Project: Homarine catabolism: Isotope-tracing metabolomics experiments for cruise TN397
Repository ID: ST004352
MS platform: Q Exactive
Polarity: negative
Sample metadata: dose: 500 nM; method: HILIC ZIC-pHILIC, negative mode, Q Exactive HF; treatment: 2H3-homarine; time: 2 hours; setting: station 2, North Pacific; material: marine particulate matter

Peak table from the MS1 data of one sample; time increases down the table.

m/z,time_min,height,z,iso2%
164.046,4.70,6.6e4,-,-
134.054,4.70,4.8e4,-,-
108.044,4.70,4.1e4,-,-
147.055,4.72,5.1e4,-,-
61.036,4.73,1.1e5,-,-
176.057,4.73,4.8e4,-,-
180.077,4.73,4.2e4,-,-
125.071,4.75,8.1e4,-,-
141.066,4.75,4.0e4,-,-
164.071,4.76,4.6e5,-,-
61.017,4.76,4.5e5,-,-
93.028,4.78,7.8e4,-,-
179.057,4.78,7.3e4,-,-
119.035,4.78,6.4e4,-,-
200.057,4.78,4.8e4,-,-
93.019,4.78,4.5e4,-,-
178.073,4.78,4.0e4,-,-
116.927,4.79,2.1e5,-,-
99.055,4.79,5.4e4,-,-
107.037,4.81,1.6e5,-,-
205.159,4.81,1.6e5,-,-
193.073,4.81,5.3e4,-,-
78.918,4.81,5.0e4,-,-
100.003,4.81,4.2e4,-,-
123.055,4.82,4.9e5,-,-
80.024,4.82,6.7e4,-,-
169.051,4.82,6.5e4,-,-
199.073,4.82,6.2e4,-,-
134.054,4.82,5.6e4,-,-
243.100,4.82,5.0e4,-,-
116.933,4.82,4.9e4,-,-
230.105,4.82,3.9e4,-,-
95.979,4.87,4.7e5,-,-
172.121,4.87,7.0e4,-,-
222.970,4.87,5.0e4,-,-
226.948,4.87,4.1e4,-,-
336.327,4.89,7.5e4,-,-
249.178,4.89,5.8e4,-,-
90.027,4.90,1.7e5,-,-
105.982,4.90,7.1e4,-,-
201.089,4.90,5.4e4,-,-
154.061,4.90,5.0e4,-,-
239.113,4.90,4.9e4,-,-
116.034,4.90,4.0e4,-,-
68.024,4.93,8.1e4,-,-
128.034,4.95,6.1e4,-,-
183.067,4.96,8.8e4,-,-
196.062,4.96,6.0e4,-,-
218.104,4.96,4.5e4,-,-
122.024,4.96,3.8e4,-,-
115.029,4.98,1.0e5,-,-
107.060,4.98,4.7e4,-,-
61.009,4.99,7.5e4,-,-
238.128,4.99,4.6e4,-,-
123.939,4.99,3.8e4,-,-
248.766,5.01,9.9e4,-,-
156.056,5.01,8.5e4,-,-
94.931,5.01,6.4e4,-,-
268.946,5.01,6.3e4,-,-
211.912,5.01,5.4e4,-,-
123.894,5.01,4.6e4,-,-
89.013,5.02,2.4e5,-,-
213.089,5.02,1.1e5,-,-
117.045,5.02,7.4e4,-,-
121.059,5.02,7.3e4,-,-
143.035,5.02,7.1e4,-,-
131.043,5.02,6.8e4,-,-
93.020,5.02,6.6e4,-,-
159.077,5.02,5.8e4,-,-
205.072,5.02,5.4e4,-,-
95.028,5.02,4.9e4,-,-
115.014,5.04,3.8e4,-,-
61.001,5.05,5.8e5,-,-
76.987,5.05,4.2e5,-,-
76.003,5.05,1.9e5,-,-
213.073,5.05,1.1e5,-,-
117.020,5.05,9.7e4,-,-
221.154,5.05,8.1e4,-,-
96.019,5.05,4.9e4,-,-
159.030,5.05,4.1e4,-,-
61.004,5.08,8.7e4,-,-
199.170,5.08,5.7e4,-,-
157.011,5.08,5.6e4,-,-
129.030,5.10,4.4e4,-,-
111.936,5.10,3.8e4,-,-
266.090,5.11,9.9e4,-,-
207.066,5.11,9.7e4,-,-
311.169,5.11,4.7e4,-,-
178.073,5.11,4.3e4,-,-
225.089,5.13,1.2e5,-,-
129.055,5.13,5.4e4,-,-
249.045,5.13,4.0e4,-,-
77.968,5.14,6.8e4,-,-
82.960,5.14,6.7e4,-,-
243.100,5.14,6.1e4,-,-
85.003,5.14,6.0e4,-,-
149.054,5.14,4.4e4,-,-
248.766,5.17,7.5e4,-,-
78.966,5.17,5.8e4,-,-
94.931,5.17,5.6e4,-,-
95.028,5.17,3.9e4,-,-
135.050,5.19,1.1e5,-,-
94.004,5.19,9.1e4,-,-
154.061,5.19,7.1e4,-,-
99.055,5.19,5.2e4,-,-
159.077,5.19,4.6e4,-,-
95.983,5.19,3.8e4,-,-
117.928,5.19,3.8e4,-,-
61.027,5.22,9.7e4,-,-
230.105,5.22,4.5e4,-,-
212.235,5.22,3.9e4,-,-
133.040,5.23,1.8e5,-,-
178.061,5.23,8.8e4,-,-
164.046,5.23,7.5e4,-,-
169.051,5.23,6.3e4,-,-
179.057,5.23,5.7e4,-,-
135.038,5.23,5.0e4,-,-
61.010,5.23,4.6e4,-,-
147.055,5.23,4.4e4,-,-
136.947,5.25,4.0e4,-,-
137.071,5.27,4.2e4,-,-
228.089,5.28,7.0e4,-,-
151.050,5.28,6.2e4,-,-
135.043,5.28,5.9e4,-,-
119.048,5.28,5.3e4,-,-
201.089,5.28,4.9e4,-,-
159.030,5.28,4.5e4,-,-
126.030,5.28,4.5e4,-,-
150.030,5.30,8.0e4,-,-
200.057,5.30,5.3e4,-,-
123.055,5.31,5.4e5,-,-
101.034,5.31,7.0e4,-,-
187.081,5.31,3.9e4,-,-
61.036,5.33,1.1e5,-,-
306.069,5.33,4.9e4,-,-
79.956,5.34,1.5e5,-,-
117.055,5.34,3.8e4,-,-
93.000,5.36,3.8e5,-,-
93.045,5.36,7.6e4,-,-
176.093,5.36,4.3e4,-,-
268.946,5.37,6.7e4,-,-
284.268,5.39,1.4e5,-,-
61.027,5.39,1.0e5,-,-
114.935,5.39,1.0e5,-,-
248.766,5.39,8.2e4,-,-
94.931,5.39,7.2e4,-,-
211.912,5.39,5.1e4,-,-
105.982,5.39,4.8e4,-,-
76.987,5.40,5.4e5,-,-
116.927,5.40,1.7e5,-,-
187.073,5.40,7.3e4,-,-
137.071,5.40,5.0e4,-,-
143.035,5.42,8.3e4,-,-
226.942,5.42,4.2e4,-,-
189.089,5.46,4.9e4,-,-
114.055,5.46,4.0e4,-,-
95.979,5.48,5.6e5,-,-
137.940,5.48,3.6e5,-,-
293.176,5.48,8.3e4,-,-
227.201,5.48,4.9e4,-,-
80.011,5.48,4.0e4,-,-
61.037,5.49,7.0e4,-,-
170.046,5.49,5.1e4,-,-
218.105,5.49,4.1e4,-,-
215.093,5.49,3.8e4,-,-
101.023,5.51,1.0e5,-,-
336.327,5.51,8.3e4,-,-
125.071,5.51,5.8e4,-,-
126.030,5.51,5.4e4,-,-
164.057,5.51,4.3e4,-,-
126.066,5.52,3.8e4,-,-
191.057,5.54,5.3e4,-,-
119.048,5.54,5.1e4,-,-
152.001,5.55,1.1e5,-,-
149.082,5.55,7.0e4,-,-
178.073,5.55,6.4e4,-,-
61.005,5.55,4.5e4,-,-
110.071,5.55,4.4e4,-,-
123.030,5.55,4.2e4,-,-
213.089,5.57,9.3e4,-,-
227.105,5.57,4.0e4,-,-
115.005,5.58,5.6e4,-,-
117.020,5.60,8.8e4,-,-
203.093,5.60,5.5e4,-,-
243.100,5.60,4.3e4,-,-
102.055,5.62,2.0e5,-,-
158.035,5.62,4.8e4,-,-
235.954,5.62,4.8e4,-,-
129.055,5.62,4.7e4,-,-
96.976,5.63,3.6e5,-,-
154.946,5.63,7.7e4,-,-
201.089,5.63,5.6e4,-,-
214.081,5.65,1.0e5,-,-
94.931,5.65,4.7e4,-,-
68.024,5.66,7.6e4,-,-
140.985,5.66,7.3e4,-,-
248.767,5.66,7.2e4,-,-
99.055,5.66,6.3e4,-,-
149.054,5.66,4.9e4,-,-
139.061,5.66,4.5e4,-,-
